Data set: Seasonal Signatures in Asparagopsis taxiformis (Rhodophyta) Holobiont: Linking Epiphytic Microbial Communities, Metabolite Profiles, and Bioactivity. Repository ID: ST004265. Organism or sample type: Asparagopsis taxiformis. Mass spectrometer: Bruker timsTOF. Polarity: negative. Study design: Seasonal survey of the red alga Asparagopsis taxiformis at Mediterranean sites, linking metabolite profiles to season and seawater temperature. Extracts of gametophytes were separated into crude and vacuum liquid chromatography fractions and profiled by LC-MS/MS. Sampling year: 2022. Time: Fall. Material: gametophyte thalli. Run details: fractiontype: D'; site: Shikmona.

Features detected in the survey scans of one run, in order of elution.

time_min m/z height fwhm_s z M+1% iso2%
10.33 599.3690 2.5e3 15 - - -
10.33 285.2673 1.9e3 15 - - -
10.33 549.4235 1.4e3 41 - - -
10.33 645.5104 1.2e3 15 - - -
10.33 669.4771 1.2e3 15 - - -
10.36 352.2053 1.6e3 21 - - -
10.39 647.4562 4.9e3 9 1 43 -
10.39 557.3053 1.9e3 19 - - -
10.39 620.2958 1.7e3 9 - - -
10.39 178.8443 1.4e3 68 - - -
10.42 391.0214 8.2e3 13 - - -
10.42 845.3666 7.8e3 8 1 42 46
10.42 833.6775 2.7e3 87 - - -
10.42 517.0599 2.2e3 13 - - -
10.42 681.3766 2.1e3 8 - - -
10.42 560.2790 2.1e3 13 - - -
10.42 618.3012 1.7e3 8 - - -
10.42 725.4553 1.4e3 25 - - -
10.45 683.4928 7.9e3 11 1 46 -
10.45 497.2859 2.7e3 17 - - -
10.45 366.2678 1.4e3 13 - - -
10.49 835.5613 7.4e3 9 1 52 -
10.49 687.4327 6.2e3 8 1 45 -
10.49 895.5811 4.5e3 11 - - -
10.49 491.3745 3.7e3 11 - - -
10.49 881.5657 3.6e3 13 1 56 -
10.49 871.5392 3.4e3 17 - - -
10.49 673.4168 3.3e3 9 - - -
10.49 699.4177 2.1e3 23 - - -
10.49 681.4110 1.5e3 13 - - -
10.55 661.4722 8.0e3 8 - - -
10.55 662.3268 5.1e3 9 1 36 -
10.55 648.3110 4.7e3 19 1 38 -
10.55 479.3738 2.9e3 9 - - -
10.55 759.5193 2.3e3 8 - - -
10.55 144.9649 2.0e3 236 - - -
10.55 429.2132 2.0e3 45 - - -
10.55 498.2972 1.7e3 8 - - -
10.55 916.6022 1.6e3 9 - - -
10.58 570.5104 5.5e3 15 1 43 -
10.58 669.4107 5.0e3 11 - - -
10.58 365.2653 4.2e3 53 - - -
10.58 837.5720 4.1e3 17 1 55 -
10.58 815.5885 3.4e3 21 - - -
10.58 345.2833 2.6e3 37 - - -
10.58 823.5558 2.5e3 17 1 53 -
10.58 606.4858 2.3e3 11 - - -
10.58 421.1490 1.8e3 76 - - -
10.58 477.3594 1.8e3 17 - - -
10.58 367.2626 1.6e3 32 - - -
10.58 171.1029 1.3e3 43 - - -
10.61 687.4889 4.2e3 7 1 58 -
10.61 419.1517 3.8e3 43 - - -
10.61 682.5499 2.7e3 49 - - -
10.61 553.3118 2.6e3 78 - - -
10.61 585.3602 2.5e3 91 - - -
10.61 555.3097 2.3e3 96 - - -
10.61 719.6744 2.3e3 30 - - -
10.61 696.6143 2.1e3 37 - - -
10.61 751.5377 1.8e3 28 - - -
10.61 705.4805 1.5e3 9 - - -
10.64 578.2687 7.1e3 35 1 29 -
10.64 734.3092 5.3e3 31 - - -
10.64 569.3288 4.6e3 44 1 46 58
10.64 713.4033 4.0e3 11 - - -
10.64 592.9721 3.5e3 17 - - -
10.64 537.3957 3.0e3 57 - - -
10.64 823.6451 3.0e3 51 - - -
10.64 719.6892 2.6e3 19 3 72 -
10.64 719.2066 2.6e3 13 - - -
10.64 600.9624 2.5e3 17 - - -
10.64 710.2632 2.4e3 9 - - -
10.64 718.7346 2.4e3 28 3 120 -
10.64 718.8253 2.3e3 30 - - -
10.64 718.8038 2.3e3 11 - - -
10.64 718.9759 2.3e3 18 2 118 -
10.64 718.8427 2.2e3 11 3 116 -
10.64 719.8942 2.2e3 28 3 76 -
10.64 647.3054 2.1e3 36 - - -
10.64 174.0771 2.0e3 21 - - -
10.64 657.3347 1.9e3 42 - - -
10.64 695.4741 1.8e3 26 - - -
10.64 274.8216 1.8e3 43 - - -
10.64 618.2814 1.4e3 7 - - -
10.67 282.2806 7.7e3 15 1 24 -
10.67 344.2805 7.1e3 17 - - -
10.67 595.3756 6.9e3 64 1 30 -
10.67 736.2888 6.1e3 17 1 36 -
10.67 843.4293 5.9e3 7 - - -
10.67 638.2877 5.5e3 37 - - -
10.67 719.5509 4.9e3 40 1 55 30
10.67 726.2599 3.9e3 9 - - -
10.67 403.3248 3.7e3 104 - - -
10.67 659.2943 3.5e3 31 - - -
10.67 750.3048 3.4e3 15 - - -
10.67 822.6486 3.3e3 52 - - -
10.67 654.6043 3.3e3 35 1 51 -
10.67 493.3898 3.1e3 24 - - -
10.67 515.2812 3.0e3 68 - - -
10.67 718.7007 2.7e3 15 3 104 -
10.67 701.4031 2.7e3 9 1 56 -
10.67 719.4935 2.6e3 26 3 84 -
10.67 718.7647 2.5e3 11 3 104 -
10.67 718.6751 2.4e3 13 3 114 -
10.67 801.5716 2.3e3 28 - - -
10.67 719.8612 2.3e3 30 - - -
10.67 365.2844 2.2e3 19 - - -
10.67 718.7274 2.2e3 11 3 127 -
10.67 755.5273 2.2e3 45 - - -
10.67 749.5424 2.1e3 48 - - -
10.67 719.4510 2.1e3 17 3 108 -
10.67 755.4249 1.8e3 44 - - -
10.67 199.1705 1.7e3 101 - - -
10.67 302.8286 1.6e3 70 - - -
10.67 633.2861 1.6e3 13 - - -
10.67 487.2688 1.5e3 21 - - -
10.70 721.4990 7.2e3 35 1 46 80
10.70 705.5886 7.2e3 51 1 43 27
10.70 773.4586 5.5e3 13 1 51 -
10.70 729.4321 5.3e3 13 - - -
10.70 357.3196 2.7e3 54 - - -
10.70 198.8977 2.7e3 38 - - -
10.70 709.4068 2.5e3 8 - - -
10.70 718.8871 2.3e3 15 - - -
10.70 719.0240 2.2e3 19 - - -
10.70 746.3458 2.2e3 24 - - -
10.70 446.2419 2.0e3 56 - - -
10.70 121.0294 1.9e3 15 - - -
10.70 719.9449 1.9e3 15 - - -
10.70 554.3628 1.7e3 41 - - -
10.70 511.2602 1.7e3 68 - - -
10.74 611.3298 8.3e3 51 1 52 -
10.74 196.9019 5.7e3 32 - - -
10.74 732.2940 5.3e3 9 - - -
10.74 730.6279 5.2e3 47 - - -
10.74 561.4379 4.8e3 45 - - -
10.74 221.0673 4.4e3 69 - - -
10.74 182.9889 3.9e3 202 - - -
10.74 284.2608 3.9e3 43 - - -
10.74 141.0170 3.3e3 49 - - -
10.74 762.5786 2.7e3 48 - - -
10.74 540.3287 2.0e3 32 - - -
10.74 276.8752 2.0e3 53 - - -
10.74 433.2638 1.5e3 53 - - -
10.77 620.4841 7.3e3 82 - - -
10.77 172.9105 6.6e3 9 - - -
10.77 549.3836 6.2e3 77 - - -
10.77 737.4699 5.1e3 49 1 70 -
10.77 534.3023 4.8e3 9 - - -
10.77 299.0449 3.5e3 87 - - -
10.77 495.3213 2.9e3 20 - - -
10.77 656.3081 2.8e3 13 - - -
10.77 773.6335 2.1e3 58 1 63 -
10.77 455.2715 2.1e3 50 - - -
10.77 256.8458 2.0e3 19 - - -
10.77 741.4322 1.8e3 20 - - -
10.77 469.2867 1.7e3 44 - - -
10.80 614.5359 2.7e3 11 - - -
10.80 569.2826 2.0e3 45 - - -
10.80 700.6089 1.8e3 26 - - -
10.83 172.9579 5.9e3 19 - - -
10.83 624.4562 4.2e3 19 - - -
10.83 675.4842 2.7e3 17 - - -
10.83 311.1174 2.5e3 88 - - -
10.86 743.4482 8.2e3 13 1 45 -
10.86 1211.7532 3.7e3 22 1 83 71
10.86 103.0038 3.1e3 44 - - -
10.86 1173.7601 2.4e3 20 1 87 -
10.86 232.9251 2.1e3 7 - - -
10.86 123.9021 1.9e3 17 - - -
10.89 320.9985 8.2e3 11 - - -
10.89 524.3961 8.0e3 7 - - -
10.89 525.3111 3.3e3 105 - - -
10.89 445.3321 3.1e3 7 - - -
10.89 154.9474 2.9e3 44 - - -
10.89 365.2186 2.7e3 66 - - -
10.89 769.4857 1.8e3 90 - - -
10.92 740.6407 7.6e3 31 1 55 27
10.92 509.2615 5.5e3 120 1 50 -
10.92 691.5807 5.5e3 86 1 34 -
10.92 479.3058 4.1e3 58 - - -
10.92 359.0150 2.7e3 11 - - -
10.92 739.4712 2.2e3 38 - - -
10.92 731.6282 2.2e3 53 - - -
10.92 562.4405 2.2e3 66 - - -
10.92 949.4311 1.9e3 9 - - -
10.92 935.4129 1.7e3 11 - - -
10.92 671.2969 1.6e3 28 - - -
10.92 799.5573 1.5e3 20 - - -
10.92 747.5449 1.5e3 19 - - -
10.92 435.2972 1.4e3 11 - - -
10.95 771.4440 7.8e3 8 - - -
10.95 194.9061 6.7e3 40 - - -
10.95 773.5412 6.7e3 15 1 51 -
10.95 718.5983 6.3e3 36 1 65 28
10.95 505.3895 4.7e3 8 - - -
10.95 761.5755 3.8e3 65 - - -
10.95 550.3857 3.3e3 64 - - -
10.95 611.3834 3.3e3 41 1 47 -
10.95 845.6359 3.0e3 44 1 74 -
10.95 763.5137 2.8e3 16 - - -
10.95 718.9668 2.6e3 16 - - -
10.95 237.0988 2.5e3 85 - - -
10.95 719.5107 2.4e3 13 - - -
10.95 718.6915 2.2e3 11 - - -
10.95 621.4828 2.2e3 69 - - -
10.95 719.0757 2.1e3 22 - - -
10.95 719.6488 2.1e3 11 - - -
10.95 852.5204 1.9e3 32 - - -
10.95 669.6047 1.9e3 49 - - -
10.95 763.5768 1.9e3 66 - - -
10.95 639.2900 1.8e3 30 - - -
10.95 421.2812 1.7e3 25 - - -
10.95 719.4398 1.6e3 20 - - -
10.95 824.6474 1.5e3 36 - - -
10.95 653.3581 1.4e3 13 - - -
10.95 757.5230 1.3e3 25 - - -
10.98 597.3682 5.5e3 53 1 47 28
10.98 501.4168 5.1e3 56 1 39 -
10.98 328.2860 4.7e3 11 - - -
10.98 539.3265 3.8e3 54 - - -
10.98 821.5446 3.6e3 19 1 48 -
10.98 452.0182 3.6e3 8 - - -
10.98 466.0328 3.6e3 8 - - -
10.98 835.5593 3.1e3 14 - - -
10.98 184.8832 3.0e3 120 - - -
10.98 731.4403 2.9e3 46 1 58 -
10.98 724.5005 2.7e3 63 1 60 -
10.98 383.1749 2.7e3 70 - - -
10.98 613.3293 2.5e3 64 - - -
10.98 182.8855 2.4e3 107 - - -
10.98 719.2183 2.4e3 16 - - -
10.98 866.5356 2.3e3 38 - - -
10.98 765.5564 2.3e3 41 - - -
10.98 719.8104 2.3e3 19 - - -
10.98 710.2653 2.2e3 11 - - -
10.98 791.3487 2.2e3 13 - - -
10.98 712.4254 2.2e3 14 - - -
10.98 793.3460 2.2e3 9 - - -
10.98 719.8754 2.1e3 33 - - -
10.98 425.1854 2.0e3 51 - - -
10.98 246.8440 2.0e3 88 - - -
10.98 487.2687 1.9e3 19 - - -
10.98 779.5734 1.8e3 36 - - -
10.98 618.2831 1.6e3 15 - - -
10.98 359.2617 1.5e3 24 - - -
10.98 671.3506 1.5e3 19 - - -
10.98 720.2321 1.5e3 13 - - -
10.98 721.5468 1.4e3 16 - - -
11.01 241.0746 5.5e3 69 - - -
11.01 1033.5340 4.7e3 7 - - -
11.01 723.4549 4.6e3 93 1 59 -
11.01 187.8771 2.7e3 51 - - -
11.01 656.4270 2.5e3 27 - - -
11.01 580.3051 2.5e3 9 - - -
11.01 698.2740 2.4e3 33 - - -
11.01 443.1418 2.4e3 78 - - -
11.01 757.4276 2.3e3 40 - - -
11.01 477.3871 2.2e3 66 - - -
11.01 718.8581 2.1e3 20 - - -
11.01 718.6604 1.8e3 20 - - -
11.01 625.3980 1.8e3 55 - - -
11.01 410.0152 1.6e3 13 - - -
11.01 239.0944 1.6e3 34 - - -
11.01 121.0297 1.4e3 12 - - -
11.01 720.1201 1.4e3 9 - - -
11.04 100.9263 6.7e3 43 - - -
11.04 821.6458 4.8e3 49 - - -
11.04 759.5092 4.1e3 28 - - -
11.04 527.4472 4.1e3 41 1 48 -
11.04 114.9494 3.1e3 43 - - -
11.04 739.4171 2.7e3 13 - - -
11.04 735.5271 2.4e3 79 1 58 -
11.04 531.3729 2.2e3 77 - - -
11.04 902.5140 1.7e3 25 - - -
11.04 480.3081 1.7e3 43 - - -
11.04 606.4481 1.4e3 33 - - -
11.04 683.4238 1.3e3 17 - - -
11.08 709.4080 7.1e3 7 - - -
11.08 115.9207 6.0e3 55 - - -
11.08 425.3637 4.2e3 21 - - -
11.08 101.9243 2.2e3 33 - - -
11.08 709.4891 2.1e3 47 - - -
11.08 665.4887 2.0e3 95 - - -
11.08 806.5151 1.7e3 29 - - -
11.08 253.0936 1.7e3 53 - - -
11.08 598.5422 1.7e3 11 - - -
11.08 132.9236 1.4e3 25 - - -
11.10 161.1005 7.9e3 45 - - -
11.10 172.9106 6.3e3 8 - - -
11.10 242.7903 5.7e3 8 - - -
11.10 240.7925 4.8e3 5 - - -
11.10 485.2712 3.1e3 75 - - -
11.10 842.4919 2.9e3 33 - - -
11.10 798.5558 2.6e3 27 - - -
11.10 665.5361 2.3e3 107 - - -
11.10 300.8311 2.2e3 122 - - -
11.10 699.5234 2.2e3 6 - - -
11.10 124.9245 2.0e3 31 - - -
11.10 332.7283 1.9e3 23 - - -
11.10 334.7260 1.8e3 26 - - -
11.10 591.4304 1.8e3 63 - - -
11.10 129.0555 1.5e3 12 - - -
11.13 101.9337 4.2e3 63 - - -
11.13 436.8563 4.0e3 7 2 60 -
11.13 760.5119 2.6e3 25 1 53 -
11.13 725.4506 1.7e3 17 - - -
11.16 575.4325 5.1e3 10 1 50 -
11.16 564.3453 4.0e3 6 - - -
11.16 919.4437 2.4e3 15 - - -
11.16 178.8444 1.7e3 15 - - -
11.16 244.8283 1.6e3 37 - - -
11.16 774.6360 1.5e3 16 - - -
11.18 302.9882 7.0e3 12 - - -
11.18 353.3427 4.6e3 12 - - -
11.18 254.9867 4.3e3 10 - - -
11.18 363.1851 2.3e3 120 - - -
11.18 878.4697 1.9e3 46 1 67 79
11.20 320.9987 7.4e3 12 - - -
11.20 831.6750 7.3e3 91 1 67 -
11.20 364.3224 4.5e3 5 - - -
11.20 409.4052 3.8e3 23 - - -
11.20 759.6176 2.8e3 31 1 72 -
11.20 282.9814 1.8e3 7 - - -
11.20 888.4980 1.6e3 26 - - -
11.20 300.9925 1.2e3 7 - - -
11.22 131.9446 1.6e3 33 - - -
11.22 221.1552 1.3e3 10 - - -
11.24 485.3224 6.4e3 6 - - -
11.24 123.9022 1.9e3 19 - - -
11.24 411.1696 1.9e3 38 - - -
11.30 326.2709 4.4e3 12 1 30 -
11.30 708.2504 1.3e3 6 - - -
11.32 476.2762 8.4e3 10 1 34 -
11.32 496.2829 7.6e3 10 1 30 -
11.32 678.2776 6.7e3 12 - - -
11.32 677.2827 6.3e3 12 - - -
11.32 556.3018 5.2e3 11 - - -
11.32 405.0371 5.0e3 11 - - -
11.32 391.0216 4.5e3 11 - - -
11.32 332.2965 3.3e3 10 - - -
11.32 305.0037 2.8e3 11 - - -
11.32 495.3233 2.5e3 7 - - -
11.32 536.2944 2.2e3 9 - - -
11.32 345.0165 2.1e3 7 - - -
11.32 456.2707 2.0e3 6 - - -
11.41 491.3741 3.4e3 7 - - -
11.41 475.2942 1.9e3 6 - - -
11.43 437.3195 7.5e3 8 1 33 35
11.43 505.3899 4.2e3 7 - - -
11.43 445.3687 3.8e3 7 - - -
11.43 674.2882 2.4e3 10 - - -
11.45 196.9021 8.4e3 71 - - -
11.45 197.9019 1.7e3 43 - - -
11.47 720.2967 4.1e3 7 - - -
11.47 316.7795 1.2e3 11 - - -
11.51 423.4214 1.7e3 16 - - -
11.56 376.8567 2.2e3 17 - - -
11.56 239.9120 1.7e3 20 - - -
11.58 356.8485 3.4e3 27 - - -
11.58 237.9162 2.4e3 24 - - -
11.58 156.9437 1.7e3 14 - - -
11.60 378.8529 2.4e3 15 - - -
11.60 234.9208 1.8e3 9 - - -
11.62 240.9083 3.7e3 20 - - -
11.62 174.9541 1.8e3 8 - - -
11.62 411.2577 1.2e3 13 - - -
11.65 318.8858 5.3e3 14 - - -
11.65 382.8428 1.9e3 9 - - -
11.67 201.8933 6.2e3 14 - - -
11.67 174.8875 4.0e3 21 - - -
11.67 320.8813 3.5e3 13 - - -
11.67 100.9680 3.1e3 15 - - -
11.67 202.8912 2.4e3 14 - - -
11.67 100.9264 2.1e3 19 - - -
11.67 214.8598 1.5e3 16 - - -
11.67 322.8773 1.3e3 7 - - -
11.69 416.8153 4.8e3 17 1 35 88
11.69 119.9246 4.4e3 13 - - -
11.69 180.9411 4.2e3 16 - - -
11.69 511.1826 4.2e3 15 - - -
11.69 420.9726 2.4e3 13 - - -
11.69 298.8793 2.3e3 14 - - -
11.69 199.8514 1.7e3 17 - - -
11.69 138.8906 1.6e3 10 - - -
11.69 340.8335 1.3e3 8 - - -
11.71 178.9453 6.2e3 16 - - -
11.71 436.8215 3.6e3 15 1 33 63
11.71 217.8544 3.3e3 41 - - -
11.71 360.8396 3.1e3 12 - - -
11.71 176.9496 2.7e3 22 - - -
11.71 358.8450 1.9e3 19 - - -
11.71 300.8752 1.9e3 12 - - -
11.71 338.7608 1.5e3 5 - - -
11.71 218.8533 1.3e3 14 - - -
11.73 132.9004 5.9e3 21 - - -
11.73 256.8470 5.7e3 19 - - -
11.73 280.8684 2.4e3 15 - - -
11.73 420.8075 1.5e3 10 - - -
11.73 160.9351 1.5e3 9 - - -
